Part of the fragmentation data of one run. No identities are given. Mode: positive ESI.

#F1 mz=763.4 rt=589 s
[93.1,4]
[107.0,5]
[159.0,9]
[220.9,4]
[252.9,5]
[289.9,5]
[292.3,5]
[311.3,7]
[332.2,4]
[356.9,5]
[374.9,5]
[405.2,5]
[415.3,5]
[429.0,5]
[465.2,5]
[482.8,5]
[495.3,12]
[496.3,10]
[511.3,8]
[557.9,5]
[560.9,6]
[561.5,5]
[583.8,5]
[628.9,5]
[668.7,5]
[707.4,5]
[718.9,5]
[763.5,100]

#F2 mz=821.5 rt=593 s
[142.1,7]
[165.1,7]
[201.0,7]
[227.0,16]
[288.9,7]
[294.9,6]
[329.2,6]
[345.2,7]
[362.9,6]
[379.9,5]
[416.9,5]
[430.9,8]
[451.4,5]
[454.8,5]
[479.8,5]
[498.9,6]
[505.3,5]
[520.4,7]
[598.8,5]
[634.9,5]
[638.7,5]
[643.2,5]
[660.3,5]
[750.5,6]
[763.5,6]
[779.5,9]
[821.5,5]
[821.6,100]

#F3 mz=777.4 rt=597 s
[159.0,19]
[181.0,8]
[216.9,7]
[227.0,20]
[231.1,7]
[269.2,7]
[309.2,7]
[366.9,7]
[367.1,7]
[371.2,7]
[389.0,7]
[415.2,7]
[437.2,7]
[439.2,7]
[514.9,8]
[522.6,19]
[567.3,11]
[573.2,8]
[581.4,7]
[627.4,7]
[646.8,7]
[651.4,39]
[704.3,7]
[744.0,7]
[745.9,7]
[774.5,7]
[775.9,9]
[777.6,100]

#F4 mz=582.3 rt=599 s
[108.0,5]
[174.9,6]
[176.0,6]
[192.2,6]
[226.9,12]
[228.0,5]
[235.1,6]
[252.9,7]
[296.3,7]
[306.9,6]
[311.3,6]
[362.9,5]
[378.9,6]
[379.9,5]
[382.9,6]
[429.3,6]
[447.9,5]
[448.9,5]
[483.2,7]
[492.6,7]
[495.7,5]
[536.2,6]
[562.6,5]
[579.9,6]
[581.9,5]
[582.3,7]
[582.3,6]
[582.4,100]

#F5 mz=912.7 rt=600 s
[70.9,5]
[172.1,8]
[173.1,6]
[174.9,5]
[187.1,5]
[226.9,8]
[270.1,5]
[357.5,6]
[384.8,5]
[402.8,6]
[430.9,7]
[439.1,4]
[481.3,4]
[486.1,5]
[487.1,6]
[488.1,4]
[509.3,5]
[519.3,6]
[520.2,5]
[522.5,6]
[522.6,100]
[522.7,5]
[522.9,5]
[523.6,58]
[524.1,5]
[524.7,5]
[909.7,13]
[910.6,9]

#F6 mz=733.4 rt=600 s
[159.0,5]
[172.1,6]
[227.0,18]
[252.9,5]
[320.9,5]
[327.2,5]
[345.2,7]
[362.9,8]
[380.1,6]
[393.3,5]
[430.2,5]
[447.9,6]
[449.4,5]
[481.5,5]
[483.2,6]
[494.6,6]
[498.8,5]
[524.8,6]
[598.7,5]
[634.9,8]
[645.7,6]
[670.1,6]
[713.4,5]
[730.6,5]
[730.7,5]
[730.8,5]
[731.4,7]
[733.5,100]

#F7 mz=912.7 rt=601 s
[157.1,9]
[159.0,7]
[172.1,12]
[225.1,9]
[227.0,21]
[279.2,8]
[285.1,8]
[288.9,9]
[318.1,8]
[411.5,7]
[414.3,8]
[436.8,8]
[443.9,10]
[489.1,14]
[501.1,8]
[522.6,100]
[523.6,28]
[524.6,10]
[608.9,7]
[679.4,7]
[735.3,8]
[741.1,7]
[789.8,8]
[810.7,8]
[840.9,8]
[859.3,8]
[891.0,7]
[909.6,14]

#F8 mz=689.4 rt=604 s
[133.0,7]
[216.9,8]
[219.2,7]
[222.1,8]
[226.9,8]
[259.0,9]
[267.1,7]
[278.9,7]
[297.2,7]
[320.4,7]
[353.0,8]
[356.4,8]
[408.8,7]
[434.3,7]
[485.1,7]
[522.6,7]
[523.0,9]
[556.8,8]
[562.0,8]
[589.4,8]
[610.4,8]
[635.7,8]
[675.5,8]
[685.5,8]
[686.4,6]
[687.5,8]
[689.5,100]
[689.6,6]

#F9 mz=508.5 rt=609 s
[133.2,2]
[227.0,6]
[253.2,3]
[256.3,2]
[266.2,3]
[271.3,3]
[272.6,3]
[284.3,2]
[284.3,5]
[306.9,4]
[340.2,2]
[350.9,2]
[356.0,2]
[371.2,3]
[393.0,3]
[404.9,3]
[413.3,3]
[430.9,2]
[442.9,2]
[442.9,3]
[469.0,2]
[489.8,2]
[505.3,2]
[506.5,3]
[508.1,2]
[508.3,2]
[508.4,2]
[508.6,100]

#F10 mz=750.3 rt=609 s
[149.9,10]
[175.1,13]
[226.9,16]
[228.0,10]
[271.0,10]
[365.1,10]
[413.3,11]
[417.1,12]
[432.9,13]
[456.8,10]
[456.9,12]
[465.2,9]
[481.2,11]
[494.6,10]
[532.2,9]
[637.3,10]
[655.3,10]
[664.8,11]
[693.4,9]
[695.4,10]
[709.4,100]
[710.4,45]
[711.4,63]
[712.4,37]
[714.8,9]
[746.8,36]
[747.5,18]
[747.9,14]

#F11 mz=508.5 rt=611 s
[102.1,3]
[227.0,2]
[256.3,2]
[257.3,3]
[276.2,3]
[291.6,3]
[306.9,2]
[307.9,2]
[332.8,3]
[369.6,3]
[369.9,2]
[371.2,7]
[371.9,2]
[375.8,3]
[395.0,2]
[423.8,2]
[424.1,3]
[429.0,2]
[441.0,2]
[445.2,3]
[446.9,3]
[474.3,2]
[474.8,3]
[483.1,2]
[505.4,3]
[506.5,2]
[508.3,3]
[508.6,100]

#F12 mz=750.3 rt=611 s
[98.3,11]
[159.0,7]
[220.9,7]
[252.9,8]
[298.9,8]
[301.2,7]
[337.2,8]
[362.9,7]
[368.8,8]
[385.0,8]
[395.8,7]
[408.6,10]
[411.0,7]
[423.5,7]
[478.1,7]
[483.4,9]
[512.9,9]
[525.6,6]
[578.8,8]
[671.6,7]
[709.4,100]
[709.5,8]
[710.4,40]
[711.4,32]
[712.4,26]
[746.8,11]
[748.5,8]
[748.5,7]

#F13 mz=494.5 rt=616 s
[52.0,1]
[78.7,1]
[159.0,2]
[187.1,1]
[196.6,1]
[216.9,1]
[227.0,4]
[266.9,1]
[270.3,1]
[271.3,1]
[333.3,1]
[347.8,1]
[355.0,1]
[362.9,1]
[413.4,1]
[417.2,1]
[423.2,1]
[447.8,1]
[469.3,1]
[470.4,1]
[471.8,1]
[476.5,1]
[491.4,1]
[492.6,2]
[494.3,1]
[494.3,1]
[494.6,100]
[494.7,1]

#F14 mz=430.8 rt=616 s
[51.1,5]
[73.3,8]
[159.0,16]
[182.9,5]
[184.9,7]
[189.2,6]
[213.5,6]
[227.0,100]
[227.0,5]
[229.0,5]
[238.2,5]
[243.1,6]
[253.2,6]
[294.9,13]
[311.3,11]
[315.3,6]
[340.4,6]
[362.9,7]
[428.2,5]
[428.3,5]
[428.4,6]
[428.4,5]
[428.5,6]
[428.7,6]
[429.2,7]
[429.2,7]
[429.3,6]
[431.2,4]

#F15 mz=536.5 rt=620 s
[130.0,11]
[169.0,7]
[184.9,13]
[185.9,7]
[200.9,8]
[201.0,8]
[227.9,9]
[252.9,7]
[263.1,9]
[282.3,10]
[312.3,8]
[329.3,7]
[349.3,10]
[367.2,7]
[396.2,7]
[400.2,9]
[400.8,15]
[422.8,10]
[453.8,12]
[469.8,9]
[472.8,7]
[487.4,7]
[492.5,17]
[493.6,13]
[495.3,8]
[519.6,8]
[533.7,9]
[536.6,100]

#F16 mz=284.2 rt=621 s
[95.1,6]
[103.1,9]
[105.0,8]
[117.0,8]
[148.0,8]
[151.1,8]
[154.1,9]
[159.0,11]
[165.1,7]
[195.3,8]
[196.1,7]
[205.1,9]
[210.9,6]
[219.0,6]
[237.2,7]
[240.2,8]
[240.9,8]
[242.9,6]
[243.9,7]
[245.9,6]
[254.1,6]
[257.7,8]
[268.3,6]
[269.2,7]
[282.2,6]
[282.3,8]
[284.2,7]
[284.3,100]

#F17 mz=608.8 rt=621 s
[201.0,100]
[201.1,28]
[214.7,36]
[252.9,30]
[268.3,26]
[284.3,26]
[301.2,40]
[336.9,32]
[359.3,35]
[362.9,32]
[404.9,26]
[407.0,25]
[430.9,32]
[434.3,26]
[464.5,24]
[469.8,24]
[472.9,28]
[489.0,26]
[491.4,25]
[494.5,25]
[541.8,35]
[542.6,24]
[605.4,30]
[606.3,26]
[606.4,26]
[606.5,30]
[606.6,26]
[606.9,34]

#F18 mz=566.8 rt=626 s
[159.0,18]
[192.7,7]
[220.9,7]
[227.0,100]
[228.0,9]
[247.5,7]
[282.3,7]
[294.9,9]
[313.3,6]
[317.9,6]
[320.9,9]
[344.9,6]
[350.3,9]
[362.7,8]
[362.9,52]
[363.9,7]
[364.9,6]
[430.7,7]
[430.9,43]
[431.9,7]
[434.0,7]
[481.3,7]
[532.2,7]
[532.4,12]
[548.6,7]
[563.4,7]
[565.1,7]
[566.6,11]

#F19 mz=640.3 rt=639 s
[159.0,4]
[211.9,2]
[227.0,12]
[229.0,3]
[242.9,5]
[272.2,3]
[284.3,2]
[311.2,3]
[362.9,4]
[371.2,2]
[444.8,2]
[444.9,2]
[485.3,2]
[504.9,2]
[507.1,3]
[576.5,2]
[630.5,2]
[630.9,3]
[632.2,3]
[637.3,3]
[637.7,2]
[638.0,6]
[638.3,3]
[638.3,3]
[638.5,3]
[639.9,3]
[640.4,100]
[640.6,6]

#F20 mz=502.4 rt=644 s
[159.0,4]
[184.9,12]
[227.0,27]
[228.0,5]
[229.0,4]
[232.1,6]
[246.0,4]
[252.9,4]
[290.3,5]
[298.9,4]
[308.4,6]
[320.8,5]
[320.9,13]
[321.9,8]
[349.9,5]
[364.0,4]
[371.2,12]
[388.9,5]
[389.8,4]
[437.2,6]
[461.2,5]
[485.4,5]
[499.8,5]
[500.4,5]
[500.5,6]
[502.3,5]
[502.4,6]
[502.5,100]

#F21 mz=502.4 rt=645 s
[81.8,3]
[159.0,4]
[184.9,3]
[185.9,3]
[205.9,3]
[227.0,21]
[228.0,4]
[252.9,6]
[284.8,3]
[290.2,4]
[296.9,3]
[320.9,3]
[330.9,3]
[349.8,4]
[360.9,3]
[362.9,3]
[388.9,9]
[393.5,3]
[421.4,3]
[437.2,3]
[460.2,3]
[499.4,3]
[500.5,12]
[500.7,3]
[502.3,7]
[502.4,3]
[502.4,4]
[502.5,100]

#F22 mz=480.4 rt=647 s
[110.5,3]
[156.1,3]
[159.0,3]
[172.2,3]
[176.8,3]
[209.1,3]
[214.3,3]
[223.1,3]
[228.2,3]
[238.0,3]
[256.3,26]
[276.9,3]
[281.3,4]
[284.3,8]
[285.3,4]
[296.3,3]
[301.9,3]
[307.0,3]
[312.3,3]
[326.3,3]
[364.9,3]
[380.7,4]
[391.8,3]
[441.3,4]
[480.4,3]
[480.5,3]
[480.5,100]
[480.6,3]

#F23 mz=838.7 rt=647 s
[120.9,10]
[159.0,21]
[227.0,100]
[228.0,9]
[229.0,13]
[279.2,9]
[296.1,9]
[322.9,8]
[350.9,10]
[362.9,49]
[363.9,10]
[430.9,28]
[453.3,9]
[488.8,10]
[494.6,10]
[498.9,20]
[523.6,9]
[526.8,9]
[566.9,52]
[634.9,13]
[659.9,11]
[702.9,29]
[703.6,10]
[703.9,10]
[731.3,10]
[770.9,12]
[838.6,18]
[838.8,9]

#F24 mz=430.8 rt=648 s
[68.6,11]
[91.0,7]
[127.7,6]
[159.0,52]
[161.0,9]
[165.0,7]
[184.9,7]
[186.1,7]
[191.3,6]
[213.9,9]
[217.1,7]
[226.8,7]
[226.9,7]
[227.0,100]
[229.0,5]
[252.9,7]
[278.2,7]
[311.3,9]
[363.2,6]
[386.3,7]
[427.4,6]
[428.2,9]
[428.3,7]
[429.2,9]
[429.3,11]
[431.2,7]

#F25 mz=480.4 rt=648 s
[116.1,3]
[150.1,4]
[159.0,2]
[228.2,5]
[242.3,3]
[256.3,15]
[257.3,7]
[260.8,2]
[271.3,3]
[282.1,3]
[284.3,6]
[285.3,2]
[285.4,3]
[298.3,2]
[312.3,3]
[313.3,3]
[327.1,2]
[337.8,3]
[354.9,3]
[376.9,3]
[398.1,2]
[441.3,5]
[442.3,3]
[460.9,2]
[469.5,3]
[478.4,3]
[480.3,4]
[480.5,100]

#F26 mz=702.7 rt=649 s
[125.9,10]
[159.0,50]
[159.0,9]
[160.0,11]
[227.0,100]
[228.0,16]
[233.1,10]
[258.9,10]
[294.9,40]
[297.0,11]
[305.1,9]
[345.2,9]
[362.9,39]
[363.9,13]
[407.2,11]
[430.9,95]
[431.9,27]
[442.9,9]
[498.9,33]
[499.9,12]
[566.9,37]
[567.8,12]
[567.9,10]
[588.7,10]
[639.9,12]
[661.8,11]
[699.5,10]
[700.6,11]

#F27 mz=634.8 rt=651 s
[157.0,5]
[159.0,40]
[198.1,7]
[214.2,6]
[219.4,6]
[227.0,78]
[228.0,5]
[229.0,5]
[244.2,6]
[273.9,6]
[294.9,18]
[309.9,5]
[317.0,5]
[362.9,100]
[363.9,9]
[388.8,5]
[428.9,5]
[430.9,92]
[465.0,6]
[497.1,6]
[498.9,11]
[566.9,10]
[600.4,6]
[632.0,5]
[634.4,7]
[634.4,13]
[634.9,6]
[634.9,6]

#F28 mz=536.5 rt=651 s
[159.0,13]
[242.3,7]
[254.3,6]
[256.3,8]
[260.2,6]
[263.1,11]
[266.0,6]
[270.3,7]
[284.3,18]
[345.0,8]
[363.8,8]
[373.3,8]
[385.2,7]
[399.8,7]
[442.3,8]
[457.7,7]
[492.6,9]
[498.9,6]
[500.3,7]
[518.6,6]
[521.6,7]
[532.9,8]
[533.4,6]
[533.8,7]
[534.4,6]
[534.6,14]
[534.6,7]
[536.6,100]

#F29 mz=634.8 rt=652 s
[119.2,7]
[151.1,6]
[159.0,20]
[179.1,6]
[219.0,7]
[225.0,7]
[226.9,6]
[227.0,74]
[243.2,6]
[277.0,6]
[294.9,7]
[333.1,6]
[362.9,100]
[365.9,6]
[427.9,8]
[430.9,66]
[431.0,12]
[431.9,12]
[443.4,6]
[480.5,9]
[498.9,19]
[499.9,7]
[566.9,6]
[599.4,7]
[632.6,8]
[634.4,12]
[634.5,6]
[635.0,8]

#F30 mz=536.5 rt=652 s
[129.0,5]
[130.0,6]
[171.5,5]
[200.0,6]
[225.1,6]
[226.9,6]
[249.9,5]
[254.3,6]
[264.9,5]
[282.3,6]
[282.3,6]
[284.3,6]
[294.9,5]
[295.9,6]
[336.9,6]
[405.0,6]
[412.2,5]
[465.2,5]
[469.9,6]
[491.8,6]
[492.5,10]
[493.6,5]
[533.4,5]
[533.6,6]
[533.8,10]
[534.6,6]
[534.6,8]
[536.6,100]

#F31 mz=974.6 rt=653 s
[158.1,7]
[159.0,11]
[174.9,7]
[227.0,41]
[294.9,11]
[362.9,20]
[363.9,9]
[430.9,17]
[446.9,8]
[447.0,8]
[465.3,8]
[485.3,7]
[494.6,100]
[495.6,28]
[496.6,21]
[498.9,12]
[499.3,7]
[519.9,8]
[522.6,13]
[566.9,16]
[592.9,8]
[634.9,11]
[702.9,17]
[704.9,9]
[770.8,25]
[838.8,10]
[874.2,8]
[906.8,10]

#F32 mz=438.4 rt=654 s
[102.1,5]
[144.3,4]
[211.1,3]
[214.2,6]
[227.0,4]
[227.0,4]
[252.9,4]
[253.9,4]
[254.6,4]
[264.1,4]
[286.3,3]
[289.1,4]
[302.8,4]
[321.9,4]
[322.2,3]
[322.9,3]
[323.4,3]
[329.2,3]
[371.2,11]
[372.2,5]
[406.0,4]
[412.4,4]
[414.1,4]
[436.4,4]
[436.8,3]
[438.2,6]
[438.5,100]
[438.8,4]

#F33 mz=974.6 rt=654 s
[159.0,7]
[201.2,7]
[224.1,9]
[227.0,20]
[233.1,7]
[250.2,8]
[294.9,8]
[325.6,7]
[362.9,16]
[430.9,19]
[445.2,7]
[468.8,7]
[494.6,100]
[495.6,47]
[496.6,15]
[497.6,7]
[498.9,11]
[537.7,7]
[566.9,13]
[567.4,7]
[654.6,7]
[670.9,7]
[838.8,14]
[839.8,10]
[843.1,7]
[859.4,9]
[944.2,8]
[945.3,8]

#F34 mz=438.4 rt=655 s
[91.1,8]
[135.0,9]
[184.9,11]
[232.1,6]
[242.3,11]
[253.0,7]
[301.2,8]
[334.2,7]
[337.4,7]
[357.2,8]
[369.2,8]
[371.2,11]
[372.2,5]
[373.2,6]
[435.3,8]
[436.3,7]
[436.3,6]
[438.2,8]
[438.3,12]
[438.4,7]
[438.5,100]

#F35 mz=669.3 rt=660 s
[159.0,6]
[226.9,22]
[283.3,3]
[284.3,3]
[312.3,3]
[320.9,3]
[330.2,3]
[353.1,3]
[355.8,4]
[362.9,10]
[385.2,3]
[385.2,3]
[389.2,3]
[430.9,4]
[431.9,4]
[434.8,3]
[470.8,4]
[498.9,4]
[506.4,3]
[533.3,4]
[622.9,4]
[634.5,3]
[640.4,3]
[651.0,3]
[666.9,4]
[667.0,9]
[667.6,4]
[669.5,100]

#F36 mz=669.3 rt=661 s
[85.9,4]
[159.0,10]
[227.0,23]
[293.0,3]
[294.9,5]
[311.3,3]
[321.9,3]
[362.9,7]
[364.9,3]
[367.2,3]
[398.1,3]
[421.8,3]
[462.9,3]
[498.9,5]
[502.9,4]
[552.0,3]
[631.4,3]
[649.7,3]
[659.5,7]
[667.0,3]
[667.5,6]
[667.6,3]
[667.7,6]
[669.0,4]
[669.2,4]
[669.3,3]
[669.5,100]
[669.6,7]

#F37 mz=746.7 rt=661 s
[83.4,8]
[91.4,6]
[201.0,7]
[202.0,7]
[225.1,6]
[226.9,13]
[242.9,11]
[243.9,9]
[263.1,7]
[264.1,6]
[274.1,6]
[333.9,6]
[337.9,6]
[456.8,6]
[472.9,10]
[494.6,6]
[498.9,6]
[542.8,6]
[663.8,7]
[664.8,8]
[693.3,8]
[709.4,100]
[710.4,12]
[711.4,10]
[714.0,6]
[744.8,8]
[744.8,10]
[746.8,40]

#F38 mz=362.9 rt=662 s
[65.2,4]
[69.2,5]
[75.3,5]
[126.5,4]
[135.1,6]
[159.0,44]
[159.0,4]
[160.0,4]
[164.1,5]
[174.9,6]
[184.9,6]
[197.3,7]
[198.0,6]
[201.0,5]
[227.0,100]
[228.0,16]
[270.9,4]
[283.7,5]
[296.1,4]
[296.3,5]
[327.3,5]
[360.3,8]
[361.1,6]
[361.2,8]
[362.7,7]
[363.2,6]
[363.2,5]
[363.3,5]

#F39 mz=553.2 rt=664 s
[144.9,5]
[188.2,7]
[215.1,6]
[221.6,6]
[293.0,6]
[301.2,7]
[318.6,6]
[350.6,6]
[352.9,6]
[430.9,6]
[441.2,8]
[442.2,7]
[497.3,100]
[498.3,24]
[499.1,5]
[499.3,12]
[500.3,7]
[516.4,6]
[518.8,6]
[529.6,6]
[550.6,10]
[550.6,20]
[551.4,14]
[551.6,16]
[551.7,6]
[552.9,5]
[553.3,5]
[553.4,26]

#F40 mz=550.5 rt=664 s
[59.6,6]
[189.0,6]
[227.0,13]
[258.3,8]
[266.3,7]
[277.1,8]
[296.3,7]
[381.2,9]
[406.6,7]
[430.9,8]
[441.2,8]
[450.7,7]
[476.3,6]
[482.5,6]
[497.3,100]
[497.4,8]
[498.3,16]
[529.1,8]
[532.0,8]
[548.4,9]
[548.6,10]
[548.9,7]
[550.3,7]
[550.4,7]
[550.5,7]
[550.6,11]
[550.6,20]
[550.7,11]

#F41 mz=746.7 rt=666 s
[159.0,9]
[164.1,7]
[190.2,9]
[216.9,7]
[227.0,18]
[228.0,9]
[242.9,7]
[272.2,8]
[277.1,8]
[305.2,8]
[311.3,7]
[321.9,8]
[456.8,12]
[457.3,7]
[522.1,8]
[522.6,9]
[577.2,7]
[583.9,7]
[609.0,7]
[615.0,8]
[675.5,7]
[677.8,8]
[703.9,10]
[709.4,100]
[710.4,20]
[743.6,8]
[744.8,14]
[746.8,31]

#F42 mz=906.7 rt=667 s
[159.0,21]
[227.0,100]
[294.9,12]
[295.9,9]
[362.9,23]
[395.9,10]
[404.3,9]
[430.9,26]
[461.2,8]
[482.8,12]
[496.9,10]
[498.9,12]
[566.9,12]
[567.9,8]
[576.3,9]
[592.3,9]
[607.3,12]
[615.6,8]
[634.9,20]
[702.9,28]
[770.9,24]
[804.9,10]
[842.7,8]
[902.6,12]
[903.6,10]
[903.8,8]
[904.6,11]
[904.7,11]

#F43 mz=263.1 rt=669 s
[67.5,5]
[74.8,4]
[129.0,4]
[130.0,4]
[141.0,8]
[148.1,4]
[153.0,5]
[157.1,5]
[157.4,5]
[177.0,6]
[181.0,5]
[191.0,5]
[193.1,5]
[206.4,5]
[242.9,5]
[261.1,100]
[263.1,85]
[263.2,8]
[263.2,6]

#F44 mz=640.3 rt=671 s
[107.1,8]
[122.1,8]
[218.9,9]
[227.0,15]
[230.0,9]
[234.2,8]
[252.2,10]
[272.7,10]
[283.3,8]
[284.3,8]
[306.3,9]
[334.0,9]
[362.9,15]
[371.2,13]
[378.9,10]
[381.2,9]
[447.9,9]
[488.9,9]
[498.9,9]
[570.3,13]
[585.6,8]
[606.4,10]
[637.6,13]
[638.0,13]
[638.5,9]
[640.4,12]
[640.4,100]
[640.6,11]

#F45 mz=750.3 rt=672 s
[119.0,7]
[159.0,7]
[226.9,8]
[362.9,8]
[387.2,9]
[431.9,8]
[445.0,7]
[446.9,7]
[447.9,8]
[475.3,8]
[492.0,8]
[494.6,8]
[653.3,8]
[677.3,8]
[681.8,9]
[686.7,8]
[693.3,26]
[695.4,9]
[709.4,100]
[710.1,8]
[710.4,47]
[710.6,8]
[711.4,75]
[712.4,33]
[713.4,8]
[746.8,30]
[747.5,11]
[747.9,25]

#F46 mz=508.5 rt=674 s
[142.6,3]
[227.0,9]
[254.1,3]
[254.3,3]
[254.9,3]
[256.3,8]
[256.3,4]
[257.3,3]
[268.3,3]
[282.3,3]
[306.9,4]
[313.6,3]
[371.2,12]
[372.2,3]
[383.0,4]
[439.2,4]
[441.1,3]
[442.9,3]
[445.3,4]
[468.5,3]
[469.3,10]
[475.8,3]
[505.3,3]
[505.5,5]
[506.5,6]
[508.2,3]
[508.3,4]
[508.6,100]

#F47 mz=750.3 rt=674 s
[159.0,11]
[176.0,7]
[191.4,7]
[205.5,7]
[226.9,15]
[228.0,7]
[446.9,7]
[480.9,6]
[509.6,7]
[510.4,9]
[518.3,7]
[653.3,9]
[654.3,6]
[655.3,9]
[689.5,7]
[693.3,9]
[694.4,8]
[702.9,7]
[709.4,100]
[709.5,9]
[710.4,54]
[711.4,88]
[712.4,33]
[713.4,11]
[729.6,7]
[746.8,22]
[747.6,9]
[747.8,29]

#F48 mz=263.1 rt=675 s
[89.3,6]
[126.0,7]
[129.8,6]
[145.1,7]
[164.8,10]
[165.5,9]
[179.1,6]
[185.1,7]
[219.9,7]
[242.9,5]
[243.9,7]
[250.0,6]
[253.9,9]
[255.8,7]
[261.0,7]
[261.1,100]
[261.5,8]
[263.1,8]
[263.1,92]
[263.2,24]
[263.2,18]

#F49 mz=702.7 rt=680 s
[150.9,9]
[153.7,9]
[159.0,55]
[227.0,76]
[228.0,17]
[235.1,9]
[277.2,11]
[286.2,9]
[294.9,19]
[349.2,9]
[362.9,50]
[388.8,9]
[430.9,100]
[431.9,12]
[471.1,10]
[498.9,20]
[538.9,9]
[566.9,31]
[634.9,10]
[669.5,15]
[670.0,9]
[698.5,13]
[698.8,10]
[699.0,33]
[699.5,52]
[700.0,12]
[700.5,9]
[702.8,9]

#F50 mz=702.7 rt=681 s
[159.0,38]
[185.6,8]
[220.2,7]
[227.0,100]
[242.9,7]
[291.2,8]
[362.9,30]
[363.0,7]
[363.9,7]
[430.9,85]
[482.8,7]
[498.9,20]
[500.9,7]
[511.6,7]
[533.4,7]
[566.9,23]
[585.5,7]
[635.6,7]
[675.5,7]
[698.5,12]
[698.7,8]
[698.9,7]
[699.0,29]
[699.1,7]
[699.5,43]
[700.0,22]
[700.6,10]
[702.4,7]

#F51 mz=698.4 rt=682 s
[123.0,3]
[159.0,6]
[227.0,20]
[243.2,3]
[362.9,12]
[425.7,2]
[430.9,23]
[431.9,3]
[451.9,3]
[498.9,6]
[566.9,19]
[603.4,3]
[627.9,2]
[634.9,3]
[641.9,3]
[664.4,4]
[669.7,2]
[694.3,3]
[694.5,4]
[694.9,2]
[695.4,3]
[695.6,3]
[696.5,6]
[696.6,5]
[698.3,3]
[698.4,3]
[698.5,100]
[698.6,3]

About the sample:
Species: Cyanobacteria
Acquired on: maXis
Preparation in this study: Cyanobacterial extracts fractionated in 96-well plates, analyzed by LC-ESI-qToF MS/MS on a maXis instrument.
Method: LC-ESI-qToF MS/MS, maXis
Dataset: Cyanobacteria
